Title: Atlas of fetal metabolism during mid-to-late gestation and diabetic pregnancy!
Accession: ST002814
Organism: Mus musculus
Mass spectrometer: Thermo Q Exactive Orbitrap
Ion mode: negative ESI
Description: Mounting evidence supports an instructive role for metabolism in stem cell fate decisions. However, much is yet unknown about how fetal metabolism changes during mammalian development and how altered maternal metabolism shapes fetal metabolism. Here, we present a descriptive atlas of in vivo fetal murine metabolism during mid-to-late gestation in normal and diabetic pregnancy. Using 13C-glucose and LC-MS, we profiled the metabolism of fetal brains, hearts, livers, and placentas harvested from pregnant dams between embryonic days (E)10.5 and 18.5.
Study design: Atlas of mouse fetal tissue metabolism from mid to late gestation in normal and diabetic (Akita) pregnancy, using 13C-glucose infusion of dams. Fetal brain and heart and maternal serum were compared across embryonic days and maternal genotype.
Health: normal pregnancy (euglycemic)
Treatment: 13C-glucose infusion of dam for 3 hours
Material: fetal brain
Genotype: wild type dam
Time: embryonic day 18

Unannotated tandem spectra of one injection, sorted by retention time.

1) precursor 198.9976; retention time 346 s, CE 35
x:57.0328 | int:1.1
x:58.9921 | int:21.1
x:62.9624 | int:28.9
x:68.9939 | int:26.9
x:80.9729 | int:7.4
x:128.9947 | int:100.0
x:130.9908 | int:1.8
x:146.9854 | int:12.9
x:150.9813 | int:1.5
x:155.1053 | int:2.3

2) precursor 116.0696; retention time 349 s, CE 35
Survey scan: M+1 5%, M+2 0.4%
x:59.0121 | int:6.7
x:60.0760 | int:0.7
x:60.9914 | int:0.7
x:71.0119 | int:1.9
x:72.9677 | int:0.9
x:72.9911 | int:0.8
x:73.0275 | int:1.4
x:116.0695 | int:100.0

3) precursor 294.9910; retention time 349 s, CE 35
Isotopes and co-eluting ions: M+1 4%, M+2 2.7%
x:83.0119 | int:17.2
x:111.0067 | int:100.0
x:113.9055 | int:3.7
x:120.9749 | int:53.2
x:129.0174 | int:25.7
x:138.9854 | int:90.2
x:144.9940 | int:14.8
x:155.0135 | int:99.6
x:155.1188 | int:3.5
x:186.9854 | int:4.2
x:188.9840 | int:42.6
x:189.0005 | int:7.8
x:214.9807 | int:4.1
x:232.9909 | int:42.7
x:285.2805 | int:3.6

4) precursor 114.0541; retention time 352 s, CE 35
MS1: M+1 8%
x:66.0331 | int:1.3
x:71.0120 | int:1.0
x:86.0229 | int:0.6
x:114.0540 | int:100.0

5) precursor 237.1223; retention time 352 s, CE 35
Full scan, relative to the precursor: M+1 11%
x:53.9172 | int:0.9
x:61.9866 | int:6.8
x:82.0598 | int:1.0
x:87.0071 | int:1.1
x:114.0532 | int:1.3
x:121.0278 | int:1.3
x:122.8757 | int:1.3
x:150.1270 | int:1.8
x:166.0520 | int:32.7
x:193.1322 | int:13.7
x:194.9060 | int:1.2
x:237.1224 | int:100.0

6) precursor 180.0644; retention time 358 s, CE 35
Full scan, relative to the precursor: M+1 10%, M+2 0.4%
x:72.0072 | int:31.5
x:74.0227 | int:2.5
x:93.0326 | int:21.5
x:106.0402 | int:3.6
x:107.0481 | int:2.2
x:108.0198 | int:1.1
x:119.0482 | int:59.0
x:119.0810 | int:1.0
x:120.0514 | int:2.2
x:134.0588 | int:1.8
x:136.0746 | int:1.9
x:162.0540 | int:2.1
x:162.9792 | int:1.3
x:163.0378 | int:100.0
x:163.0907 | int:1.3
x:164.0413 | int:3.9
x:180.0643 | int:88.2

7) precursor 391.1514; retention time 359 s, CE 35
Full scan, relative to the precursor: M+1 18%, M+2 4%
x:72.0072 | int:2.1
x:93.0326 | int:3.0
x:119.0482 | int:2.8
x:163.0379 | int:10.3
x:166.0521 | int:23.5
x:180.0643 | int:100.0
x:180.1275 | int:1.4
x:196.0627 | int:7.8

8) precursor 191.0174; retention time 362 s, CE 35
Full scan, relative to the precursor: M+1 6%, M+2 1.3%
x:57.0329 | int:45.9
x:59.0122 | int:22.8
x:71.0119 | int:80.4
x:71.0155 | int:20.9
x:73.0276 | int:100.0
x:77.0665 | int:19.0
x:85.0278 | int:47.1
x:87.0067 | int:59.0
x:88.0098 | int:22.3
x:89.0112 | int:37.1
x:112.0097 | int:23.1
x:113.0138 | int:23.5
x:113.0220 | int:29.4
x:129.0171 | int:50.6
x:131.0215 | int:51.8
x:149.9708 | int:20.5
x:155.8492 | int:21.0
x:159.9922 | int:20.1

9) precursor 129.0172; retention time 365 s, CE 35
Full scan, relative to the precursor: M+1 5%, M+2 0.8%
x:55.0172 | int:3.8
x:56.0367 | int:1.8
x:57.0329 | int:39.5
x:57.0625 | int:2.1
x:58.9921 | int:25.9
x:67.0171 | int:100.0
x:68.9939 | int:24.5
x:71.0120 | int:4.0
x:83.0118 | int:7.2
x:85.0276 | int:14.5
x:129.0171 | int:11.9

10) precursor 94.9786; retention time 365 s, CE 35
x:76.9681 | int:100.0
x:94.9786 | int:64.9

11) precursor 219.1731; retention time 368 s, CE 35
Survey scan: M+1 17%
x:60.9913 | int:1.0
x:135.0279 | int:0.9
x:219.1732 | int:100.0

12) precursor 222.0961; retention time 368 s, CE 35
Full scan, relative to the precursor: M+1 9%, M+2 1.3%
x:50.0522 | int:1.1
x:57.0328 | int:8.8
x:59.0121 | int:9.4
x:59.9835 | int:11.3
x:60.9913 | int:100.0
x:69.0842 | int:1.1
x:71.0120 | int:14.8
x:73.0276 | int:38.6
x:83.0118 | int:5.0
x:84.0436 | int:6.2
x:87.0068 | int:6.4
x:101.0223 | int:33.3
x:130.0487 | int:11.9

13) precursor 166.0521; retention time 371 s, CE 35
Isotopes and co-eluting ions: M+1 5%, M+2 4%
x:68.9939 | int:5.6
x:69.0076 | int:0.8
x:79.9554 | int:38.5
x:80.9632 | int:3.5
x:96.0184 | int:2.6
x:122.0310 | int:0.7
x:124.0131 | int:16.2
x:142.0236 | int:0.6
x:166.0521 | int:100.0

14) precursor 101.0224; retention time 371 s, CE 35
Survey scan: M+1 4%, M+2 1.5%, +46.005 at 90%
x:54.0117 | int:2.1
x:56.9941 | int:100.0
x:57.0329 | int:6.6
x:60.9913 | int:59.2
x:71.0122 | int:3.7
x:73.0276 | int:3.3
x:77.9657 | int:1.7
x:83.0120 | int:3.0
x:94.8658 | int:2.2
x:99.0408 | int:5.1
x:101.0222 | int:3.5

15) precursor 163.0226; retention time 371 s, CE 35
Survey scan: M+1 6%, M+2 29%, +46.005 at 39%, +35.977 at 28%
x:58.0042 | int:1.3
x:59.0121 | int:19.7
x:63.9608 | int:1.3
x:71.0120 | int:4.4
x:72.9913 | int:4.6
x:75.0067 | int:1.0
x:79.9556 | int:1.0
x:89.0225 | int:1.8
x:96.9642 | int:2.8
x:100.0384 | int:2.2
x:101.0223 | int:2.0
x:102.9713 | int:1.4
x:103.0016 | int:100.0
x:103.0291 | int:1.5
x:104.0049 | int:1.3
x:119.0483 | int:2.5
x:163.0226 | int:5.1

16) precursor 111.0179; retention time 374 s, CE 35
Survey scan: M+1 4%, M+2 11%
x:55.0172 | int:4.0
x:65.0234 | int:2.6
x:71.0120 | int:4.5
x:83.0119 | int:75.6
x:104.8965 | int:2.2
x:111.0180 | int:100.0

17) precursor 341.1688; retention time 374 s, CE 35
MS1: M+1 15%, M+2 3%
x:59.0120 | int:2.3
x:72.0070 | int:2.4
x:93.0325 | int:2.6
x:119.0480 | int:3.6
x:124.0130 | int:1.5
x:146.0803 | int:2.9
x:149.0438 | int:1.2
x:163.0378 | int:12.4
x:167.0189 | int:15.0
x:180.0643 | int:100.0
x:180.1272 | int:1.3

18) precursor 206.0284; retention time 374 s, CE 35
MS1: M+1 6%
x:60.9914 | int:6.2
x:74.0229 | int:2.9
x:75.0070 | int:1.6
x:88.0021 | int:100.0
x:88.0244 | int:1.9
x:134.0439 | int:1.2
x:166.0521 | int:12.1

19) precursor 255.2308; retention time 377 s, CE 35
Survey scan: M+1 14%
x:57.0494 | int:1.2
x:61.9867 | int:8.4
x:80.9149 | int:15.4
x:255.2308 | int:100.0

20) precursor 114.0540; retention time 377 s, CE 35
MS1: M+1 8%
x:66.0331 | int:1.5
x:68.9939 | int:0.7
x:71.0120 | int:3.9
x:86.0229 | int:0.7
x:112.0784 | int:0.5
x:114.0540 | int:100.0

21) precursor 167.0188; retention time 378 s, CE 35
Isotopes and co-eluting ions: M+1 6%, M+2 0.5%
x:68.9939 | int:7.0
x:69.0075 | int:2.9
x:79.9555 | int:2.0
x:96.0183 | int:9.0
x:97.0025 | int:1.9
x:123.0290 | int:0.7
x:123.9799 | int:0.7
x:124.0131 | int:61.1
x:124.0495 | int:0.8
x:125.0166 | int:0.7
x:142.0234 | int:2.5
x:167.0188 | int:100.0

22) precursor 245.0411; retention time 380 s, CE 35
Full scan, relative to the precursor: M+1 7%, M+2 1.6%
x:60.9912 | int:1.4
x:78.9571 | int:34.2
x:96.9673 | int:3.0
x:152.9448 | int:1.5
x:152.9936 | int:100.0
x:171.0041 | int:49.1
x:245.0410 | int:47.3

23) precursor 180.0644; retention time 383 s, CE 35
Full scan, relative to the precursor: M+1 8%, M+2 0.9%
x:71.0119 | int:1.9
x:72.0072 | int:29.2
x:74.0229 | int:3.9
x:79.9553 | int:10.0
x:80.9632 | int:3.0
x:93.0327 | int:21.4
x:106.0405 | int:2.7
x:106.9790 | int:6.4
x:107.0479 | int:2.6
x:108.0200 | int:1.9
x:117.0650 | int:3.1
x:119.0482 | int:57.0
x:124.0054 | int:1.8
x:134.0594 | int:2.2
x:163.0379 | int:100.0
x:163.0928 | int:1.6
x:164.0417 | int:3.4
x:180.0644 | int:84.2

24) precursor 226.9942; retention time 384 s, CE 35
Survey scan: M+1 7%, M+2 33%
x:57.0328 | int:5.0
x:68.9964 | int:4.1
x:71.0120 | int:16.6
x:73.0277 | int:3.3
x:83.0119 | int:10.3
x:85.0275 | int:7.5
x:87.0067 | int:2.7
x:99.0067 | int:16.0
x:111.0067 | int:36.6
x:112.9860 | int:100.0
x:115.0017 | int:2.5
x:127.0854 | int:2.3
x:129.0171 | int:12.7
x:142.9961 | int:9.3
x:145.0123 | int:2.3
x:155.0805 | int:2.8
x:165.1012 | int:3.3
x:173.0068 | int:11.2

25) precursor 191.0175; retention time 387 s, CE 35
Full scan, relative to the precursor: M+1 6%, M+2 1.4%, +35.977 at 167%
x:57.0330 | int:8.5
x:59.0121 | int:14.8
x:71.0120 | int:15.1
x:75.0067 | int:15.7
x:85.0275 | int:23.5
x:87.0068 | int:23.2
x:88.0103 | int:11.2
x:89.0112 | int:15.4
x:89.0222 | int:12.6
x:97.0176 | int:10.7
x:101.0221 | int:15.5
x:108.9351 | int:14.1
x:135.0279 | int:100.0
x:158.8445 | int:48.0

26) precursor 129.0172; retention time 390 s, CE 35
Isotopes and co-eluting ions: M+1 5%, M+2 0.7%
x:55.0172 | int:4.1
x:56.9560 | int:1.9
x:57.0329 | int:38.0
x:58.9921 | int:44.8
x:67.0171 | int:100.0
x:68.9939 | int:38.2
x:71.0121 | int:3.6
x:83.0119 | int:8.9
x:85.0275 | int:36.3
x:104.9974 | int:2.1
x:111.0068 | int:2.8
x:129.0165 | int:11.9

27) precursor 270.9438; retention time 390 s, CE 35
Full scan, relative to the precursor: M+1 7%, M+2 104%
x:78.9170 | int:100.0
x:89.0226 | int:1.2

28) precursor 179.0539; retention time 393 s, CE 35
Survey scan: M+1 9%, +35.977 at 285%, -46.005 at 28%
x:59.0120 | int:27.1
x:71.0121 | int:95.2
x:72.0069 | int:10.3
x:73.0276 | int:19.7
x:73.0388 | int:16.5
x:78.9569 | int:11.3
x:79.9553 | int:65.6
x:80.9632 | int:23.6
x:89.0224 | int:54.7
x:101.0223 | int:74.7
x:106.9786 | int:61.9
x:115.0015 | int:14.2
x:117.0647 | int:19.7
x:124.0055 | int:25.0
x:143.8631 | int:10.1
x:145.0120 | int:100.0
x:164.0415 | int:19.3
x:173.0970 | int:8.8

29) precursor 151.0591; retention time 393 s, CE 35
x:75.9914 | int:9.7
x:78.9568 | int:18.5
x:92.9261 | int:63.0
x:94.9232 | int:100.0
x:129.0747 | int:10.0

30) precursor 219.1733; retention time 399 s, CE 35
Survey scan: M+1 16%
x:181.0695 | int:1.1
x:219.1734 | int:100.0
